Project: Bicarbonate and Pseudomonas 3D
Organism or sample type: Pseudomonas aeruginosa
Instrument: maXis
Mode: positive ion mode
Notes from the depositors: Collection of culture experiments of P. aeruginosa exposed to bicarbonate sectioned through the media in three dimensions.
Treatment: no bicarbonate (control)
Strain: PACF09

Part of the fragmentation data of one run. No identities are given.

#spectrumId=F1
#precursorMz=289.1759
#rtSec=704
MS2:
> 175.0630 1000
> 188.0689 637
> 124.0882 533
> 176.0646 360
> 147.0679 312
> 95.0680 222
> 166.0943 215
> 185.1106 180
> 193.9019 175
> 189.0778 172

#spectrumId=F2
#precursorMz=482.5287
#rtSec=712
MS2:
> 482.5289 1000
> 254.2836 352
> 464.5176 126
> 480.5498 121
> 226.2509 106
> 258.2776 93
> 230.2472 78
> 255.2868 70
> 240.2680 70
> 282.3137 68

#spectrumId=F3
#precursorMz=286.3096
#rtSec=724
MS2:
> 175.0618 1000
> 188.0714 343
> 148.0902 295
> 186.0546 273
> 147.0696 233
> 176.0674 223
> 240.2331 223
> 184.0762 169
> 107.0585 151
> 130.0718 151

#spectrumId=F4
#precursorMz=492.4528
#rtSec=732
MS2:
> 95.0845 1000
> 453.4892 951
> 489.3816 792
> 82.9880 703
> 170.0601 693
> 207.0633 624
> 270.3183 624
> 163.1510 604
> 211.2026 594
> 292.1783 594

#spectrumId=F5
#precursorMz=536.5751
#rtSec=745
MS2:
> 536.5748 1000
> 284.2942 101
> 264.2690 54
> 399.1778 51
> 534.0632 45
> 227.0267 38
> 83.0484 35
> 463.2992 32
> 85.1025 30
> 490.1835 29

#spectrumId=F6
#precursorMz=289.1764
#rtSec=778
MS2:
> 175.0619 1000
> 124.0850 597
> 148.0858 557
> 188.0690 298
> 176.0677 284
> 147.0656 271
> 107.0623 265
> 166.0950 246
> 149.0942 227
> 136.1041 162

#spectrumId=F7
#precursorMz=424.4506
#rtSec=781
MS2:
> 424.4514 1000
> 287.0975 214
> 324.3281 185
> 346.1797 153
> 151.1134 143
> 377.2607 133
> 185.1565 131
> 236.0584 129
> 279.0878 129
> 120.9559 121

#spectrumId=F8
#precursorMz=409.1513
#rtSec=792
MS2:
> 268.0610 1000
> 270.0594 449
> 229.0232 217
> 228.0175 216
> 227.0409 164
> 210.0087 163
> 309.0897 129
> 245.0517 128
> 251.0338 118
> 253.0344 114

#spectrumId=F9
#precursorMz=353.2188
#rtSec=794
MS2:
> 230.1403 1000
> 148.0858 432
> 213.1121 387
> 254.1368 306
> 172.0850 215
> 173.0813 183
> 270.0623 170
> 229.0306 166
> 247.0443 143
> 269.0637 143

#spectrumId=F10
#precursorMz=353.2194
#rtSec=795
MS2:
> 230.1402 1000
> 148.0868 411
> 231.1405 389
> 254.1413 290
> 213.1142 276
> 172.0878 245
> 107.0596 210
> 255.1434 207
> 270.0517 193
> 124.0863 189

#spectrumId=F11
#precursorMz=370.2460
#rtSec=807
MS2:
> 124.0862 1000
> 148.0892 206
> 107.0597 134
> 324.3239 122
> 188.0534 118
> 163.9109 115
> 268.2621 113
> 116.9645 110
> 165.1143 107
> 210.8963 107

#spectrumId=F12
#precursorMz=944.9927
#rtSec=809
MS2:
> 817.3207 1000
> 813.3193 898
> 797.8104 867
> 308.3236 785
> 812.0499 755
> 944.9899 745
> 943.2530 724
> 881.4860 714
> 772.5629 673
> 839.6623 622

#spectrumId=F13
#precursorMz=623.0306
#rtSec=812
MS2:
> 477.9908 1000
> 558.0059 717
> 540.0046 642
> 623.0255 630
> 585.4326 555
> 504.8678 503
> 488.5084 468
> 422.9073 439
> 492.0515 439
> 523.9734 439

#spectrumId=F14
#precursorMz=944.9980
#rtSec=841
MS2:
> 944.9925 1000
> 104.0630 323
> 793.0779 294
> 830.7689 294
> 219.0195 279
> 761.1676 270
> 922.0176 255
> 628.8287 250
> 835.6573 250
> 503.7548 245
